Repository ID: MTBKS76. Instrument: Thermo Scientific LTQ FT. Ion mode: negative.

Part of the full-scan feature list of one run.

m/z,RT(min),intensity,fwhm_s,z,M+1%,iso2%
512.982,7.10,1.1e3,23,-,-,-
346.010,7.10,8.8e2,22,-,-,-
423.151,7.10,8.7e2,27,-,-,-
401.023,7.14,2.2e3,31,-,-,-
631.135,7.14,2.1e3,66,-,-,-
502.023,7.14,1.6e3,25,-,-,-
717.036,7.14,1.5e3,22,-,-,-
259.007,7.14,1.1e3,16,-,-,-
561.079,7.14,9.7e2,16,-,-,-
399.026,7.17,3.7e3,48,-,-,-
161.045,7.17,2.4e3,56,-,-,-
160.957,7.17,2.1e3,25,-,-,-
406.961,7.17,1.3e3,30,-,-,-
308.063,7.17,1.2e3,24,-,-,-
616.969,7.17,1.0e3,22,-,-,-
525.009,7.17,9.4e2,28,-,-,-
391.033,7.21,6.0e3,15,-,-,-
390.037,7.21,1.8e3,15,-,-,-
696.989,7.21,1.4e3,18,-,-,-
341.109,7.25,2.9e3,38,-,-,-
330.045,7.25,2.7e3,27,-,-,-
309.023,7.25,1.5e3,20,-,-,-
636.047,7.25,1.2e3,32,-,-,-
620.070,7.25,9.6e2,30,-,-,-
528.166,7.28,3.0e3,46,-,-,-
397.039,7.28,1.2e3,21,-,-,-
293.049,7.28,1.2e3,14,-,-,-
277.023,7.28,1.1e3,23,-,-,-
160.957,7.32,2.5e3,24,-,-,-
384.971,7.32,9.5e2,41,-,-,-
350.098,7.32,7.3e2,21,-,-,-
390.940,7.36,1.9e3,62,-,-,-
424.941,7.36,1.4e3,53,-,-,-
661.404,7.36,7.9e2,16,-,-,-
520.080,7.40,1.7e3,68,-,-,-
342.948,7.40,1.3e3,55,-,-,-
485.047,7.40,1.2e3,50,-,-,-
386.995,7.40,1.1e3,69,-,-,-
648.952,7.40,8.9e2,43,-,-,-
477.973,7.40,8.7e2,16,-,-,-
378.961,7.44,9.9e2,34,-,-,-
402.960,7.44,9.0e2,51,-,-,-
927.291,7.48,1.5e3,40,-,-,-
1135.323,7.48,9.6e2,36,-,-,-
238.958,7.48,7.5e2,24,-,-,-
374.966,7.52,3.5e3,71,-,-,-
507.038,7.52,1.3e3,32,-,-,-
542.989,7.52,9.4e2,32,-,-,-
477.087,7.52,8.1e2,29,-,-,-
216.976,7.56,1.7e3,54,-,-,-
498.950,7.56,1.6e3,48,-,-,-
532.966,7.56,1.0e3,46,-,-,-
284.954,7.56,9.8e2,36,-,-,-
402.969,7.56,9.3e2,55,-,-,-
262.972,7.56,9.3e2,33,-,-,-
326.974,7.60,3.6e3,59,-,-,-
376.963,7.60,2.3e3,58,-,-,-
580.047,7.60,1.4e3,39,-,-,-
548.940,7.60,1.1e3,44,-,-,-
1001.299,7.60,9.7e2,34,-,-,-
903.416,7.64,2.9e3,42,-,-,-
643.173,7.64,2.8e3,24,1,27,-
638.982,7.64,2.2e3,44,-,-,-
777.195,7.64,2.0e3,22,-,-,-
408.968,7.64,1.5e3,39,-,-,-
402.951,7.64,9.9e2,55,-,-,-
230.982,7.64,9.6e2,37,-,-,-
613.055,7.64,7.6e2,12,-,-,-
323.029,7.68,4.0e3,15,-,-,-
162.954,7.68,2.2e3,51,-,-,-
766.994,7.68,1.7e3,37,-,-,-
482.124,7.68,1.6e3,62,-,-,-
1119.348,7.68,1.5e3,46,-,-,-
457.051,7.68,1.3e3,15,-,-,-
919.389,7.68,1.3e3,50,-,-,-
602.029,7.68,1.2e3,30,-,-,-
668.253,7.68,1.1e3,24,-,-,-
284.963,7.68,9.3e2,45,-,-,-
526.951,7.68,9.0e2,41,-,-,-
514.151,7.68,8.6e2,37,-,-,-
663.041,7.68,8.6e2,10,-,-,-
478.967,7.68,8.1e2,22,-,-,-
514.179,7.68,8.1e2,24,-,-,-
476.969,7.72,5.9e3,59,-,-,-
632.976,7.72,4.4e3,46,1,19,-
455.105,7.72,2.8e3,41,-,-,-
348.956,7.72,2.2e3,51,-,-,-
201.002,7.72,2.0e3,62,-,-,-
596.023,7.72,2.0e3,41,-,-,-
530.970,7.72,1.5e3,46,-,-,-
392.937,7.72,1.4e3,68,-,-,-
609.973,7.72,1.3e3,27,-,-,-
985.327,7.72,1.2e3,53,-,-,-
735.048,7.72,1.2e3,30,-,-,-
479.033,7.72,1.1e3,12,-,-,-
676.085,7.72,1.0e3,51,-,-,-
648.935,7.72,8.8e2,17,-,-,-
831.237,7.72,7.8e2,30,-,-,-
408.977,7.72,7.6e2,30,-,-,-
617.001,7.76,8.7e3,48,-,-,-
